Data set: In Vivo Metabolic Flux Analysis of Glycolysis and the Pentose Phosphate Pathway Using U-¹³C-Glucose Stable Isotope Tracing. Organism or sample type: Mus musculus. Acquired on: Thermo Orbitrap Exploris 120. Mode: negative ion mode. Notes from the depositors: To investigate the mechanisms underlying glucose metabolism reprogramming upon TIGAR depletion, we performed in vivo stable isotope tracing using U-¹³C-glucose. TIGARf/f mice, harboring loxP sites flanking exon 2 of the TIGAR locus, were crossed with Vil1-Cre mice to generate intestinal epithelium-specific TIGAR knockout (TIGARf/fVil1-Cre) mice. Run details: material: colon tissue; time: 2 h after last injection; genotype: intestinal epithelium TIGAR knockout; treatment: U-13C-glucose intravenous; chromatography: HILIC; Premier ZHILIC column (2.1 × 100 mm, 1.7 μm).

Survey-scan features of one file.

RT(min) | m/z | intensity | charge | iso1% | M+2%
0.02 | 116.9285 | 1.4e7 | - | - | -
0.07 | 116.9286 | 1.3e7 | - | - | -
0.18 | 116.9286 | 1.3e7 | - | - | -
0.24 | 116.9285 | 1.2e7 | - | - | -
0.26 | 116.9285 | 1.3e7 | - | - | -
0.28 | 116.9286 | 1.2e7 | - | - | -
0.34 | 489.2775 | 3.1e6 | 1 | 29 | 8
0.34 | 216.8538 | 8.2e6 | - | - | -
0.34 | 473.2825 | 6.7e7 | 1 | 30 | 5
0.34 | 116.9286 | 1.6e7 | - | - | -
0.34 | 437.2908 | 6.6e6 | 1 | 29 | 10
0.34 | 439.3064 | 4.7e6 | 1 | 30 | -
0.34 | 573.2078 | 3.9e6 | 1 | 40 | 9
0.34 | 415.3064 | 2.3e6 | 1 | 22 | -
0.35 | 374.2448 | 2.5e7 | 1 | 22 | 3
0.35 | 465.3044 | 1.2e7 | 1 | 29 | 5
0.35 | 865.5023 | 8.9e6 | - | - | -
0.35 | 205.1598 | 5.8e6 | 1 | 14 | -
0.35 | 965.4273 | 3.3e6 | 1 | 60 | -
0.35 | 867.5176 | 3.3e6 | - | - | -
0.35 | 463.2888 | 2.3e6 | 1 | 24 | -
0.35 | 134.8947 | 4.3e6 | - | - | -
0.35 | 238.0371 | 2.8e6 | 1 | 16 | -
0.35 | 221.1547 | 2.5e6 | 1 | 16 | -
0.36 | 357.2798 | 1.1e7 | 1 | 24 | -
0.36 | 359.2955 | 6.2e6 | 1 | 29 | -
0.36 | 208.0265 | 3.1e6 | - | - | -
0.36 | 333.2799 | 8.3e6 | 1 | 25 | -
0.36 | 817.5026 | 5.7e6 | 1 | 50 | -
0.36 | 841.5023 | 3.8e6 | 1 | 60 | -
0.36 | 843.5181 | 3.5e6 | 1 | 51 | -
0.36 | 335.2956 | 2.4e6 | - | - | -
0.37 | 331.2643 | 1.5e8 | 1 | 22 | 3
0.37 | 307.2642 | 3.3e7 | 1 | 27 | 2
0.37 | 309.2799 | 1.0e7 | 1 | 23 | -
0.37 | 256.2362 | 8.6e6 | - | - | -
0.37 | 866.5059 | 5.4e6 | - | - | -
0.37 | 339.1998 | 4.6e6 | 1 | 24 | -
0.37 | 355.2643 | 4.2e6 | 1 | 27 | -
0.37 | 295.2642 | 3.4e6 | - | - | -
0.37 | 819.5185 | 3.0e6 | 1 | 55 | 24
0.37 | 223.0284 | 2.9e6 | - | - | -
0.37 | 232.0364 | 2.3e6 | - | - | -
0.37 | 305.2486 | 3.7e8 | 1 | 20 | 2
0.37 | 329.2486 | 8.5e7 | 1 | 25 | 2
0.37 | 283.2642 | 8.0e7 | 1 | 22 | 4
0.37 | 116.9286 | 7.5e6 | - | - | -
0.37 | 158.9391 | 3.5e6 | - | - | -
0.38 | 281.2486 | 3.9e8 | 1 | 20 | 6
0.38 | 327.2330 | 2.3e8 | 1 | 23 | 2
0.38 | 325.1844 | 7.4e6 | 1 | 21 | -
0.38 | 840.5758 | 5.4e6 | - | - | -
0.38 | 427.1581 | 3.3e6 | - | - | -
0.38 | 311.1687 | 6.9e6 | 1 | 21 | -
0.38 | 259.2431 | 4.0e6 | - | - | -
0.38 | 269.2487 | 3.3e6 | - | - | -
0.38 | 747.5179 | 4.8e6 | 1 | 63 | -
0.39 | 303.2330 | 3.6e8 | 1 | 22 | -
0.39 | 265.1479 | 6.4e6 | 1 | 12 | -
0.39 | 335.1107 | 3.8e6 | - | - | -
0.39 | 201.0710 | 3.0e6 | - | - | -
0.39 | 842.5917 | 2.7e6 | 1 | 57 | 27
0.39 | 279.2330 | 2.8e8 | 1 | 21 | 3
0.39 | 255.2329 | 2.2e8 | 1 | 18 | 1
0.39 | 202.0788 | 1.4e7 | - | - | -
0.39 | 203.0866 | 7.6e6 | - | - | -
0.39 | 722.5130 | 3.0e6 | 1 | 48 | -
0.39 | 297.1531 | 2.9e6 | - | - | -
0.39 | 746.5128 | 2.6e6 | - | - | -
0.40 | 277.2173 | 2.7e7 | 1 | 18 | 6
0.40 | 301.2173 | 6.6e6 | 1 | 21 | -
0.40 | 267.2330 | 5.9e6 | 1 | 17 | -
0.40 | 435.2880 | 2.7e6 | 1 | 25 | -
0.40 | 816.5762 | 3.1e6 | 1 | 62 | -
0.40 | 841.5792 | 2.9e6 | - | - | -
0.41 | 253.2173 | 7.1e7 | 1 | 18 | 3
0.41 | 241.2173 | 1.1e7 | 1 | 15 | -
0.41 | 407.2567 | 7.1e6 | 1 | 24 | -
0.42 | 227.2017 | 2.4e7 | 1 | 15 | -
0.42 | 319.2279 | 5.8e6 | 1 | 28 | -
0.42 | 281.2403 | 3.6e6 | - | - | -
0.42 | 251.2017 | 3.1e6 | - | - | -
0.43 | 299.2592 | 2.7e6 | - | - | -
0.43 | 225.1860 | 3.7e6 | 1 | 16 | -
0.43 | 171.1391 | 3.5e6 | 1 | 14 | -
0.43 | 409.2724 | 5.6e6 | 1 | 20 | -
0.43 | 271.2279 | 4.8e6 | - | - | -
0.43 | 295.2279 | 3.7e6 | - | - | -
0.43 | 223.1704 | 3.0e6 | 1 | 21 | -
0.43 | 297.2435 | 2.7e6 | 1 | 21 | -
0.44 | 199.1703 | 4.0e6 | 1 | 15 | -
0.44 | 269.2122 | 2.6e6 | 1 | 18 | -
0.46 | 279.1966 | 3.7e6 | 1 | 20 | -
0.47 | 116.9286 | 9.6e6 | - | - | -
0.47 | 241.0731 | 5.1e6 | 1 | 12 | -
0.48 | 118.9926 | 1.4e7 | - | - | -
0.48 | 162.9824 | 4.8e6 | - | - | -
0.48 | 171.1390 | 2.6e6 | 1 | 13 | -
0.48 | 215.0020 | 3.2e6 | 1 | 10 | -
0.49 | 70.0298 | 5.1e6 | - | - | -
0.49 | 241.1809 | 2.6e6 | 1 | 13 | -
0.49 | 293.1758 | 4.3e6 | 1 | 17 | -
0.50 | 70.0299 | 2.4e6 | - | - | -
0.50 | 528.2732 | 6.7e6 | 1 | 28 | -
0.50 | 885.5497 | 2.8e6 | 1 | 61 | -
0.50 | 239.1653 | 2.6e6 | 1 | 16 | -
0.52 | 134.8947 | 3.1e6 | - | - | -
0.52 | 157.1234 | 5.8e6 | 1 | 11 | -
0.52 | 187.0070 | 4.3e6 | 1 | 10 | 5
0.52 | 333.2072 | 3.4e6 | 1 | 28 | -
0.53 | 351.2176 | 3.3e6 | 1 | 21 | -
0.53 | 582.3777 | 3.8e7 | 1 | 31 | 6
0.53 | 508.3408 | 3.0e6 | - | - | -
0.54 | 483.2728 | 2.2e7 | 1 | 28 | 7
0.54 | 580.3621 | 1.8e7 | 1 | 32 | -
0.54 | 555.2728 | 5.0e6 | 1 | 31 | -
0.54 | 509.2885 | 3.0e6 | 1 | 31 | -
0.54 | 507.2729 | 2.7e6 | 1 | 28 | -
0.54 | 213.1496 | 2.6e6 | 1 | 11 | -
0.54 | 486.2829 | 2.2e6 | - | - | -
0.55 | 554.3462 | 1.4e8 | 1 | 30 | 6
0.55 | 462.2990 | 1.6e7 | 1 | 25 | 3
0.55 | 578.3463 | 6.8e6 | 1 | 31 | -
0.55 | 537.3311 | 5.0e6 | 1 | 31 | 6
0.55 | 206.0856 | 4.7e6 | - | - | -
0.55 | 506.3251 | 3.1e6 | 1 | 32 | 5
0.55 | 568.3620 | 2.6e6 | 1 | 28 | -
0.56 | 480.3095 | 4.6e7 | 1 | 25 | 4
0.56 | 436.2833 | 2.5e7 | 1 | 24 | 3
0.56 | 552.3308 | 7.2e6 | 1 | 28 | -
0.56 | 526.3150 | 4.7e6 | 1 | 30 | 19
0.56 | 540.3307 | 4.2e6 | 1 | 27 | 7
0.56 | 500.2782 | 4.1e6 | 1 | 30 | 5
0.56 | 464.3147 | 3.8e6 | 1 | 28 | 5
0.56 | 209.1547 | 2.9e6 | 1 | 17 | -
0.56 | 504.3097 | 2.4e6 | 1 | 26 | 9
0.56 | 172.9914 | 3.6e7 | 1 | 7 | 4
0.56 | 478.2939 | 3.5e7 | 1 | 25 | -
0.56 | 578.2192 | 3.1e6 | 1 | 30 | -
0.56 | 580.2350 | 2.9e6 | 1 | 34 | 7
0.56 | 536.2087 | 2.7e6 | 1 | 29 | 7
0.57 | 452.2783 | 2.5e7 | 1 | 24 | 4
0.57 | 450.2627 | 4.0e6 | 1 | 25 | -
0.57 | 476.2782 | 3.7e6 | 1 | 29 | -
0.57 | 134.0472 | 2.5e6 | - | - | -
0.57 | 552.2037 | 2.3e6 | 1 | 32 | -
0.57 | 391.2854 | 1.9e7 | 1 | 23 | 3
0.57 | 512.2687 | 6.2e6 | 1 | 29 | 4
0.57 | 498.2895 | 2.8e6 | 1 | 30 | -
0.58 | 116.9286 | 7.4e6 | - | - | -
0.59 | 188.0387 | 1.6e7 | 1 | 7 | 4
0.59 | 235.9737 | 2.9e6 | - | - | -
0.60 | 242.1762 | 2.9e6 | 1 | 12 | -
0.63 | 116.9286 | 1.1e7 | - | - | -
0.68 | 116.9286 | 1.2e7 | - | - | -
0.71 | 116.9286 | 1.3e7 | - | - | -
0.71 | 235.9737 | 2.6e6 | - | - | -
0.72 | 134.8947 | 2.3e6 | - | - | -
0.74 | 134.8947 | 2.3e6 | - | - | -
0.78 | 134.8947 | 2.2e6 | - | - | -
0.82 | 111.0200 | 3.1e7 | - | - | -
0.84 | 116.9286 | 1.7e7 | - | - | -
0.85 | 111.0200 | 3.6e7 | 1 | 7 | 1
0.93 | 235.9737 | 2.6e6 | - | - | -
0.93 | 234.9758 | 2.4e6 | - | - | -
0.93 | 116.9286 | 1.3e7 | - | - | -
1.01 | 235.9737 | 2.6e6 | - | - | -
1.01 | 234.9758 | 2.4e6 | - | - | -
1.03 | 116.9286 | 1.1e7 | - | - | -
1.03 | 212.0023 | 2.5e6 | 1 | 8 | 4
1.05 | 116.9286 | 1.1e7 | - | - | -
1.08 | 234.9758 | 2.6e6 | - | - | -
1.12 | 183.0662 | 8.2e7 | 1 | 10 | 1
1.12 | 139.0765 | 6.7e6 | 1 | 9 | 1
1.16 | 116.9286 | 9.5e6 | - | - | -
1.16 | 134.0473 | 5.9e6 | 1 | 9 | -
1.17 | 116.9286 | 1.2e7 | - | - | -
1.18 | 134.0472 | 1.4e7 | - | - | -
1.20 | 116.9286 | 1.5e7 | - | - | -
1.20 | 524.2994 | 3.3e6 | - | - | -
1.20 | 134.0472 | 1.5e7 | 1 | 7 | 1
1.20 | 514.2844 | 3.3e6 | 1 | 30 | 4
1.21 | 266.0895 | 7.5e6 | 1 | 13 | 3
1.21 | 366.0146 | 2.9e6 | 1 | 12 | 3
1.25 | 116.9286 | 1.2e7 | - | - | -
1.27 | 407.2803 | 2.4e6 | 1 | 28 | -
1.29 | 116.9286 | 1.0e7 | - | - | -
1.31 | 235.9737 | 3.1e6 | - | - | -
1.33 | 116.9286 | 2.0e7 | - | - | -
1.34 | 194.0129 | 3.5e6 | - | - | -
1.36 | 110.0248 | 2.3e6 | - | - | -
1.37 | 150.0230 | 2.4e6 | - | - | -
1.37 | 279.0389 | 8.2e6 | 1 | 13 | 36
1.38 | 243.0622 | 5.2e7 | 1 | 12 | 2
1.38 | 200.0564 | 7.2e6 | 1 | 11 | 3
1.38 | 194.0128 | 5.2e6 | 1 | 14 | 6
1.38 | 111.0200 | 2.6e6 | 1 | 7 | -
1.38 | 487.1318 | 2.6e6 | 1 | 24 | 8
1.38 | 110.0248 | 2.5e6 | 1 | 7 | 8
1.39 | 135.0312 | 1.3e7 | 1 | 11 | -
